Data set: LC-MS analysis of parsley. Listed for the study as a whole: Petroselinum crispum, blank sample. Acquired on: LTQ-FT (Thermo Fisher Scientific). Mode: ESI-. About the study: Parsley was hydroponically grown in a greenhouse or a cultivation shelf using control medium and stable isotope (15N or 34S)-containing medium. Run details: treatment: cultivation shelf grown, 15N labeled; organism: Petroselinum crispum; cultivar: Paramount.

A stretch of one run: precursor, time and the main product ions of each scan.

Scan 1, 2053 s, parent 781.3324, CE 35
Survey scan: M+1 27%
[431.2947,26] [445.2321,13] [527.2606,10] [529.2031,6] [537.2243,22] [545.3243,9] [553.1004,5] [600.7780,90] [605.6520,12] [617.5660,15] [648.5526,35] [649.4254,20] [661.5814,29] [664.4987,10] [683.2441,18] [692.2000,39] [693.2465,19] [695.5551,14] [721.4120,42] [737.2704,32] [761.0901,95] [763.1548,100]

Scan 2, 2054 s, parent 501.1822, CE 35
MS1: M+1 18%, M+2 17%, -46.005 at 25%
[151.0984,17] [187.8781,6] [191.1321,40] [191.9795,19] [192.9867,28] [231.1438,9] [248.9832,18] [253.2142,56] [275.1925,29] [305.0162,10] [337.0767,10] [338.0576,71] [339.1849,93] [352.2310,12] [353.1076,13] [361.1404,7] [367.9180,38] [369.1937,58] [377.4189,16] [381.1765,10] [385.4609,100] [390.9892,16] [393.2046,47] [397.1941,14] [407.6540,19] [413.4694,78] [423.3197,26] [427.1489,6] [429.2595,14] [433.2816,6] [439.3549,7] [441.2528,39] [457.2152,31] [465.3681,27] [482.6641,47] [483.4020,63]

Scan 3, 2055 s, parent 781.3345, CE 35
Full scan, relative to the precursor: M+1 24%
[323.3401,20] [357.1686,7] [395.1280,5] [407.2496,5] [450.0739,38] [497.4589,4] [515.3998,6] [529.2469,7] [543.0836,17] [545.3373,8] [571.4061,17] [601.4617,16] [605.1768,15] [607.1769,8] [649.1353,41] [651.5336,4] [693.4794,9] [706.8740,42] [733.4550,13] [737.4866,60] [745.5900,10] [761.5240,100] [763.4464,33]

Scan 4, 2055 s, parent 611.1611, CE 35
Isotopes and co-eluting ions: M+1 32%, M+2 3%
[371.1499,55] [401.1701,41] [431.1756,19] [449.1932,10] [473.1502,20] [491.2360,100] [503.2874,14] [521.2998,13] [575.3024,5] [593.2731,15]

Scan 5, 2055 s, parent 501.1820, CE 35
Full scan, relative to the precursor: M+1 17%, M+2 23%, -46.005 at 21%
[175.0401,10] [191.1413,100] [191.8936,28] [226.9819,9] [323.3756,24] [337.0516,24] [338.9371,82] [357.2089,34] [364.9855,6] [369.0717,50] [381.4600,10] [385.2787,44] [395.0187,11] [425.1017,43] [428.9141,19] [431.1469,26] [438.7587,5] [453.3973,26] [455.4958,56] [457.0749,54] [465.5667,54] [480.8991,21] [482.8580,24] [483.5883,28]

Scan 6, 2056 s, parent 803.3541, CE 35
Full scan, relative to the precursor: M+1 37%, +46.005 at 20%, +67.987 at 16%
[265.1935,40] [311.1953,77] [321.3782,33] [341.3326,36] [392.2211,30] [425.3987,7] [474.1967,20] [486.2717,9] [497.3914,10] [500.2678,28] [522.3939,51] [553.2444,37] [570.4824,30] [605.7894,100] [612.3412,24] [623.9565,75] [642.4786,13] [655.3283,14] [672.7702,31] [681.1132,28] [686.1392,51] [688.1293,100] [702.4088,30] [705.4758,36] [706.6777,28] [713.3763,26] [715.6159,52] [718.4525,18] [758.6310,34] [760.4249,46] [773.8409,9] [785.9357,60] [786.8919,38]

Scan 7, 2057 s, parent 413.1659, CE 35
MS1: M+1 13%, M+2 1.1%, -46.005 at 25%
[367.2027,100]

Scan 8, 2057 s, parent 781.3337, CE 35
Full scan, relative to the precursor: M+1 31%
[231.0839,5] [476.5833,6] [515.2099,5] [517.4700,5] [580.2573,4] [605.6472,9] [649.2756,9] [692.2381,9] [693.3381,12] [709.4949,4] [719.3303,4] [734.9071,7] [737.3506,31] [761.3514,100]

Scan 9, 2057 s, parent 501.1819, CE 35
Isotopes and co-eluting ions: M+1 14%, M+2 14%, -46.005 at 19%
[172.1485,9] [191.1436,22] [191.9626,22] [193.0198,26] [195.1183,11] [213.0773,13] [241.0576,7] [245.2817,6] [248.9182,33] [289.2748,20] [303.0778,10] [307.2541,6] [325.1622,20] [339.1757,37] [352.0480,14] [355.1679,14] [357.2897,25] [367.1334,15] [367.8213,11] [383.0703,13] [385.3118,100] [392.1355,6] [411.2943,5] [413.0749,40] [417.0937,7] [424.2757,41] [426.2759,12] [429.2706,56] [457.1431,28] [463.2249,13] [465.4019,22] [479.2699,41] [482.7269,36] [483.4082,71]

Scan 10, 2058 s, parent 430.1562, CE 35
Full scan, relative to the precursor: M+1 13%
[135.0201,54] [162.8932,9] [173.0609,5] [175.9984,9] [191.0514,11] [192.9675,7] [199.1701,5] [202.2298,5] [205.1163,11] [217.2395,8] [238.9144,12] [249.3084,14] [256.1427,6] [257.0317,43] [258.1391,6] [259.1213,13] [267.0999,48] [304.2690,5] [308.0984,11] [332.0444,16] [333.3806,4] [369.2286,48] [383.3655,14] [384.2871,25] [385.2958,26] [386.1295,30] [401.3144,12] [411.3095,100] [412.3966,30]

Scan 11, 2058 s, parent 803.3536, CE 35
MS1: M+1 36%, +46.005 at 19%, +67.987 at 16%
[364.1484,18] [367.3367,20] [368.4319,21] [375.3832,46] [445.1331,18] [446.2900,52] [458.4916,100] [486.2889,32] [509.3738,33] [540.3322,14] [562.1373,40] [573.4739,29] [612.3170,15] [613.7336,12] [635.0413,39] [642.1132,51] [651.4698,12] [670.2929,22] [676.2443,23] [684.3264,26] [685.6993,13] [716.2482,6] [749.5587,46] [757.2349,15] [760.4932,52] [768.1984,12] [785.2569,9] [786.2810,26]

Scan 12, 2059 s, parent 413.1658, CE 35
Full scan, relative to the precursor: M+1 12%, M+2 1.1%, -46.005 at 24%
[367.2066,100]
